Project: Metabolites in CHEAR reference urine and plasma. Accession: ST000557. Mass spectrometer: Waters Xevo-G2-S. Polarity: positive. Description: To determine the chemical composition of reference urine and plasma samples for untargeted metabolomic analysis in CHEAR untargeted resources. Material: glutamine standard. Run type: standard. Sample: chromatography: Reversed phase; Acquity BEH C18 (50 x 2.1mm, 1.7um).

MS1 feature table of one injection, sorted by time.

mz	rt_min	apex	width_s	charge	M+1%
291.020	3.42	5.1e2	5	-	-
275.068	3.42	4.2e2	5	-	-
337.099	3.42	4.2e2	27	-	-
290.007	3.44	8.8e2	10	-	-
90.527	3.44	7.2e2	48	-	-
525.291	3.44	6.8e2	4	-	-
90.530	3.44	4.4e2	13	-	-
81.523	3.44	3.8e2	23	-	-
171.102	3.44	3.0e2	10	-	-
390.087	3.46	2.9e2	10	-	-
130.069	3.47	2.0e2	7	-	-
272.037	3.49	7.9e2	20	-	-
157.088	3.49	4.4e2	12	-	-
291.037	3.49	3.9e2	7	-	-
276.056	3.49	3.9e2	13	-	-
388.037	3.49	3.3e2	8	-	-
184.992	3.49	2.8e2	10	-	-
130.968	3.49	2.4e2	9	-	-
144.008	3.49	1.9e2	7	-	-
221.020	3.51	5.5e2	23	-	-
372.053	3.51	4.6e2	10	-	-
141.962	3.51	4.1e2	8	-	-
112.015	3.51	2.5e2	12	-	-
236.040	3.51	2.2e2	8	-	-
525.111	3.52	6.8e2	19	-	-
270.018	3.52	4.2e2	7	-	-
503.106	3.52	3.7e2	8	-	-
184.036	3.52	3.7e2	8	-	-
525.087	3.52	3.4e2	30	-	-
141.966	3.52	2.7e2	23	-	-
154.991	3.52	2.1e2	16	-	-
312.034	3.52	2.0e2	10	-	-
373.070	3.52	1.7e2	6	-	-
275.049	3.54	9.1e2	8	-	-
547.087	3.54	6.3e2	8	-	-
413.084	3.54	4.3e2	22	-	-
141.954	3.54	2.4e2	16	-	-
168.086	3.54	2.0e2	8	-	-
437.226	3.54	2.0e2	6	-	-
482.263	3.56	6.7e2	5	-	-
288.912	3.56	4.9e2	9	-	-
102.030	3.56	3.7e2	10	-	-
274.997	3.56	3.3e2	11	-	-
194.116	3.58	9.1e2	9	-	-
481.278	3.58	7.7e2	8	-	-
501.092	3.58	5.9e2	9	-	-
236.937	3.58	5.6e2	12	-	-
270.048	3.58	5.2e2	8	-	-
160.088	3.58	4.1e2	10	-	-
350.969	3.58	3.5e2	8	-	-
502.107	3.59	2.9e2	24	-	-
194.131	3.59	2.1e2	12	-	-
311.986	3.59	2.1e2	6	-	-
350.986	3.61	6.3e2	14	-	-
501.141	3.61	4.6e2	6	-	-
312.023	3.61	3.6e2	20	-	-
158.001	3.61	3.0e2	9	-	-
279.113	3.61	3.0e2	10	-	-
186.957	3.63	7.9e2	5	-	-
525.119	3.63	6.5e2	5	-	-
122.550	3.63	5.7e2	14	-	-
195.540	3.63	4.8e2	16	-	-
364.021	3.63	4.2e2	29	-	-
194.109	3.63	3.8e2	6	-	-
288.927	3.63	3.5e2	13	-	-
266.943	3.63	3.4e2	4	-	-
291.015	3.63	3.3e2	7	-	-
230.136	3.63	1.9e2	14	-	-
272.031	3.64	8.1e2	32	-	-
182.975	3.64	6.4e2	10	-	-
425.983	3.64	3.5e2	9	-	-
377.045	3.64	3.1e2	6	-	-
585.074	3.64	2.3e2	5	-	-
271.042	3.66	6.4e2	8	-	-
160.084	3.66	4.9e2	29	-	-
399.023	3.66	4.2e2	9	-	-
251.065	3.66	3.7e2	7	-	-
280.092	3.66	3.4e2	16	-	-
585.048	3.68	8.0e2	9	-	-
279.081	3.68	6.7e2	9	-	-
501.123	3.68	5.5e2	11	-	-
184.985	3.68	4.1e2	17	-	-
174.957	3.68	3.6e2	11	-	-
104.110	3.68	3.5e2	6	-	-
111.024	3.68	3.4e2	9	-	-
272.016	3.68	3.3e2	9	-	-
297.028	3.68	3.3e2	10	-	-
351.001	3.68	3.0e2	6	-	-
503.129	3.68	2.5e2	12	-	-
547.115	3.68	2.4e2	19	-	-
186.533	3.69	8.6e2	10	-	-
171.150	3.69	2.8e2	19	-	-
272.047	3.69	2.7e2	7	-	-
115.056	3.69	1.9e2	9	-	-
123.047	3.69	1.6e2	7	-	-
271.049	3.71	6.0e2	8	-	-
139.986	3.71	5.8e2	9	-	-
157.083	3.71	5.5e2	16	-	-
598.065	3.71	2.0e2	16	-	-
350.993	3.73	4.6e2	9	-	-
313.012	3.73	1.8e2	13	-	-
90.530	3.75	7.7e2	14	-	-
569.056	3.75	5.6e2	10	-	-
186.970	3.75	3.6e2	19	-	-
275.035	3.75	3.1e2	18	-	-
172.122	3.75	3.0e2	22	-	-
220.936	3.75	2.6e2	8	-	-
255.932	3.75	2.1e2	12	-	-
178.128	3.77	7.6e2	9	-	-
372.074	3.77	5.4e2	7	-	-
140.069	3.77	2.9e2	6	-	-
220.928	3.77	1.7e2	6	-	-
525.252	3.78	4.2e2	5	-	-
157.078	3.78	3.7e2	17	-	-
184.036	3.78	3.3e2	8	-	-
172.960	3.80	9.2e2	10	-	-
372.060	3.80	6.1e2	9	-	-
337.108	3.80	5.4e2	16	-	-
239.065	3.80	4.2e2	24	-	-
144.985	3.80	2.4e2	7	-	-
858.091	3.80	2.1e2	14	-	-
156.966	3.80	2.0e2	7	-	-
104.105	3.80	1.9e2	6	-	-
146.061	3.80	1.8e2	5	-	-
275.066	3.82	7.6e2	16	-	-
569.075	3.82	7.4e2	5	-	-
413.097	3.82	5.1e2	8	-	-
288.917	3.82	4.4e2	16	-	-
184.993	3.82	3.6e2	8	-	-
601.022	3.82	3.3e2	12	-	-
272.023	3.82	3.2e2	10	-	-
154.993	3.82	2.0e2	10	-	-
393.198	3.82	1.5e2	5	-	-
327.980	3.83	6.7e2	8	-	-
547.102	3.83	4.9e2	6	-	-
236.068	3.83	3.9e2	23	-	-
503.111	3.83	3.3e2	11	-	-
493.975	3.83	2.7e2	13	-	-
139.018	3.83	2.1e2	5	-	-
291.026	3.85	6.5e2	10	-	-
292.021	3.85	6.3e2	11	-	-
273.165	3.85	6.3e2	9	-	-
255.944	3.85	6.2e2	10	-	-
585.065	3.85	4.9e2	4	-	-
288.909	3.85	3.5e2	12	-	-
130.066	3.85	3.2e2	10	-	-
194.130	3.87	6.0e2	7	-	-
259.013	3.87	3.3e2	9	-	-
502.116	3.87	2.7e2	10	-	-
130.967	3.87	2.4e2	14	-	-
425.993	3.87	2.2e2	9	-	-
525.124	3.88	6.2e2	9	-	-
172.956	3.88	6.2e2	25	-	-
184.982	3.88	5.5e2	8	-	-
569.091	3.88	4.8e2	13	-	-
501.131	3.88	4.5e2	7	-	-
110.028	3.88	3.7e2	11	-	-
272.015	3.88	3.5e2	9	-	-
547.122	3.88	3.3e2	8	-	-
195.523	3.88	3.0e2	9	-	-
296.050	3.90	7.5e2	7	-	-
122.549	3.90	7.4e2	6	-	-
364.010	3.90	2.8e2	13	-	-
270.042	3.92	7.2e2	6	-	-
110.022	3.92	6.2e2	35	-	-
160.089	3.92	5.0e2	22	-	-
523.092	3.92	3.8e2	38	-	-
541.066	3.92	2.0e2	7	-	-
185.113	3.94	7.4e2	9	-	-
221.023	3.94	2.5e2	10	-	-
631.190	3.95	7.2e2	4	-	-
102.536	3.95	3.6e2	23	-	-
418.073	3.95	3.5e2	8	-	-
104.108	3.95	3.0e2	5	-	-
139.989	3.97	8.0e2	7	-	-
759.254	3.97	7.6e2	4	-	-
155.071	3.97	4.6e2	7	-	-
464.079	3.97	4.2e2	7	-	-
239.061	3.97	3.8e2	12	-	-
143.991	3.99	3.6e2	8	-	-
271.032	3.99	3.3e2	9	-	-
98.513	3.99	2.2e2	7	-	-
194.525	4.00	4.9e2	6	-	-
184.995	4.00	3.3e2	7	-	-
254.084	4.02	8.2e2	8	-	-
157.092	4.02	6.1e2	10	-	-
312.020	4.02	5.1e2	14	-	-
154.078	4.02	3.9e2	8	-	-
171.103	4.04	8.7e2	9	-	-
115.055	4.04	8.4e2	5	-	-
172.101	4.04	7.2e2	9	-	-
569.075	4.04	6.6e2	22	-	-
168.081	4.04	5.0e2	13	-	-
273.044	4.04	4.0e2	12	-	-
154.059	4.04	3.5e2	10	-	-
503.126	4.04	1.9e2	13	-	-
501.112	4.06	8.1e2	12	-	-
275.043	4.06	7.1e2	8	-	-
255.942	4.06	6.2e2	10	-	-
288.912	4.06	4.8e2	8	-	-
140.060	4.06	2.4e2	8	-	-
259.027	4.08	9.4e2	22	-	-
585.046	4.08	5.9e2	11	-	-
139.983	4.08	4.8e2	4	-	-
271.047	4.08	3.9e2	6	-	-
174.949	4.08	2.2e2	10	-	-
297.034	4.09	5.4e2	5	-	-
271.039	4.09	4.8e2	11	-	-
350.978	4.09	4.2e2	10	-	-
194.108	4.09	4.2e2	8	-	-
377.045	4.09	3.0e2	24	-	-
278.893	4.09	2.9e2	5	-	-
171.993	4.09	2.3e2	11	-	-
327.981	4.11	6.3e2	22	-	-
172.961	4.11	5.1e2	4	-	-
195.543	4.11	5.0e2	20	-	-
288.930	4.11	3.4e2	12	-	-
399.037	4.11	3.1e2	10	-	-
432.012	4.11	2.7e2	10	-	-
186.023	4.11	1.9e2	9	-	-
501.093	4.13	4.6e2	9	-	-
102.536	4.13	4.1e2	6	-	-
144.004	4.13	3.9e2	17	-	-
570.067	4.13	2.5e2	9	-	-
144.982	4.13	2.1e2	6	-	-
229.157	4.14	4.8e2	10	-	-
81.521	4.14	3.0e2	9	-	-
220.933	4.14	2.9e2	10	-	-
353.985	4.14	2.8e2	10	-	-
183.011	4.14	2.6e2	14	-	-
327.998	4.14	1.9e2	5	-	-
272.031	4.16	7.7e2	12	-	-
239.047	4.16	4.4e2	8	-	-
141.986	4.16	3.4e2	22	-	-
425.987	4.16	3.2e2	9	-	-
858.097	4.16	2.3e2	10	-	-
156.968	4.16	2.1e2	14	-	-
157.087	4.18	6.2e2	12	-	-
141.959	4.18	5.6e2	35	-	-
601.024	4.18	4.7e2	10	-	-
239.059	4.18	3.9e2	7	-	-
278.113	4.18	2.5e2	8	-	-
252.032	4.18	2.0e2	9	-	-
372.064	4.19	8.6e2	10	-	-
182.977	4.19	6.5e2	12	-	-
291.026	4.19	4.4e2	14	-	-
399.031	4.19	4.3e2	5	-	-
569.048	4.19	4.2e2	9	-	-
138.985	4.19	3.1e2	14	-	-
255.950	4.19	2.7e2	9	-	-
139.989	4.21	6.3e2	10	-	-
337.102	4.21	6.0e2	17	-	-
292.024	4.21	4.5e2	5	-	-
130.966	4.21	3.3e2	13	-	-
111.017	4.21	3.2e2	17	-	-
118.084	4.23	9.1e2	6	-	-
270.052	4.23	4.1e2	13	-	-
110.024	4.23	3.4e2	12	-	-
586.046	4.23	2.8e2	13	-	-
185.116	4.23	2.5e2	13	-	-
186.980	4.23	2.1e2	7	-	-
146.060	4.23	1.9e2	12	-	-
526.095	4.23	1.3e2	9	-	-
194.125	4.24	8.0e2	7	-	-
311.988	4.24	4.8e2	9	-	-
186.546	4.24	4.6e2	9	-	-
278.901	4.24	2.5e2	11	-	-
154.058	4.24	1.9e2	11	-	-
547.082	4.26	6.5e2	9	-	-
525.118	4.26	5.9e2	11	-	-
236.937	4.26	5.4e2	8	-	-
194.523	4.26	5.2e2	13	-	-
585.029	4.26	4.3e2	12	-	-
388.039	4.26	3.2e2	8	-	-
171.103	4.26	2.9e2	18	-	-
273.039	4.26	2.0e2	7	-	-
503.124	4.26	1.9e2	12	-	-
327.962	4.26	1.7e2	16	-	-
501.101	4.28	7.3e2	6	1	42
312.021	4.28	5.1e2	4	-	-
172.955	4.28	4.2e2	10	-	-
582.105	4.28	3.7e2	8	-	-
251.093	4.28	3.3e2	7	-	-
130.067	4.28	2.8e2	8	-	-
437.235	4.28	1.8e2	9	-	-
276.049	4.30	6.2e2	13	-	-
270.023	4.30	5.9e2	9	-	-
151.038	4.30	3.4e2	11	-	-
139.997	4.30	3.0e2	14	-	-
526.110	4.30	2.9e2	4	-	-
332.020	4.30	1.6e2	7	-	-
158.971	4.31	7.1e2	13	-	-
122.552	4.31	4.6e2	10	-	-
547.102	4.31	3.9e2	9	-	-
259.042	4.31	3.8e2	5	-	-
186.537	4.33	8.1e2	8	-	-
178.118	4.33	7.5e2	10	-	-
431.995	4.33	2.0e2	13	-	-
290.043	4.35	8.9e2	11	-	-
239.060	4.35	4.5e2	12	-	-
525.087	4.35	3.8e2	16	-	-
90.525	4.35	3.7e2	11	-	-
353.992	4.35	3.1e2	8	-	-
541.075	4.35	2.3e2	8	-	-
280.093	4.37	5.0e2	16	-	-
279.112	4.37	4.7e2	9	-	-
186.948	4.37	4.3e2	11	-	-
266.933	4.37	2.3e2	8	-	-
172.123	4.37	2.3e2	5	-	-
501.114	4.38	7.9e2	5	-	-
154.066	4.38	5.6e2	10	-	-
525.111	4.38	4.8e2	14	-	-
292.013	4.38	4.7e2	21	-	-
184.033	4.38	3.8e2	19	-	-
104.111	4.38	3.4e2	31	-	-
413.113	4.38	3.1e2	14	-	-
187.038	4.38	2.8e2	16	-	-
372.044	4.38	2.4e2	13	-	-
186.965	4.40	7.8e2	10	-	-
230.149	4.40	3.4e2	12	-	-
194.529	4.40	3.3e2	8	-	-
425.980	4.40	3.2e2	18	-	-
275.000	4.40	2.6e2	14	-	-
364.010	4.40	2.4e2	5	-	-
372.065	4.42	7.7e2	18	-	-
178.134	4.42	4.1e2	10	-	-
255.938	4.42	3.9e2	8	-	-
292.035	4.42	2.7e2	6	-	-
135.992	4.42	2.5e2	5	-	-
776.157	4.42	2.3e2	6	-	-
874.056	4.42	1.9e2	8	-	-
272.031	4.44	7.2e2	9	-	-
413.099	4.44	3.9e2	10	-	-
168.017	4.44	3.8e2	5	-	-
179.119	4.44	2.2e2	12	-	-
582.113	4.44	2.1e2	12	-	-
172.955	4.45	5.5e2	5	-	-
273.041	4.45	4.7e2	14	-	-
182.996	4.45	4.4e2	10	-	-
364.017	4.45	4.0e2	9	-	-
179.018	4.45	1.8e2	12	-	-
110.021	4.47	6.7e2	12	-	-
525.103	4.47	6.1e2	9	-	-
111.022	4.47	5.9e2	26	-	-
278.895	4.47	4.6e2	18	-	-
236.076	4.47	4.2e2	9	-	-
138.988	4.47	4.2e2	11	-	-
275.035	4.47	3.0e2	8	-	-
143.062	4.47	2.2e2	7	-	-
146.059	4.47	2.0e2	9	-	-
296.056	4.49	6.8e2	10	-	-
154.063	4.49	5.0e2	16	-	-
585.075	4.49	2.8e2	9	-	-
172.111	4.50	7.5e2	20	-	-
229.125	4.50	5.1e2	9	-	-
432.004	4.50	2.3e2	9	-	-
81.524	4.50	1.7e2	8	-	-
260.034	4.50	1.4e2	7	-	-
259.023	4.52	9.2e2	8	-	-
569.072	4.52	6.6e2	14	-	-
350.974	4.52	6.5e2	8	-	-
276.050	4.52	5.3e2	8	-	-
569.047	4.52	4.2e2	12	-	-
236.038	4.52	3.8e2	11	-	-
186.959	4.54	8.6e2	7	-	-
236.939	4.54	4.6e2	17	-	-
168.084	4.54	2.4e2	13	-	-
266.948	4.54	1.5e2	7	-	-
172.116	4.55	8.1e2	14	-	-
585.046	4.55	6.7e2	21	-	-
122.545	4.55	5.2e2	21	-	-
399.027	4.55	4.2e2	7	-	-
221.016	4.55	3.8e2	13	-	-
280.104	4.55	3.5e2	7	-	-
390.082	4.55	3.2e2	21	-	-
291.025	4.57	6.1e2	16	-	-
141.965	4.57	5.5e2	19	-	-
183.001	4.57	5.0e2	9	-	-
195.548	4.57	4.3e2	19	-	-
585.027	4.57	4.3e2	8	-	-
184.979	4.57	4.0e2	9	-	-
523.090	4.57	2.7e2	8	-	-
351.006	4.57	2.5e2	8	-	-
140.064	4.57	1.8e2	8	-	-
157.085	4.59	6.6e2	6	-	-
102.042	4.59	5.9e2	6	-	-
502.115	4.59	3.9e2	9	-	-
425.994	4.59	3.4e2	12	-	-
570.080	4.59	3.4e2	6	-	-
168.016	4.59	2.8e2	7	-	-
115.054	4.59	2.3e2	18	-	-
275.037	4.62	4.6e2	6	-	-
275.061	4.64	8.8e2	14	-	-
547.100	4.64	4.9e2	6	-	-
353.991	4.64	3.9e2	10	-	-
221.024	4.64	3.8e2	8	-	-
157.999	4.66	4.3e2	9	-	-
364.021	4.66	4.0e2	18	-	-
97.992	4.66	2.9e2	22	-	-
238.049	4.68	7.9e2	24	-	-
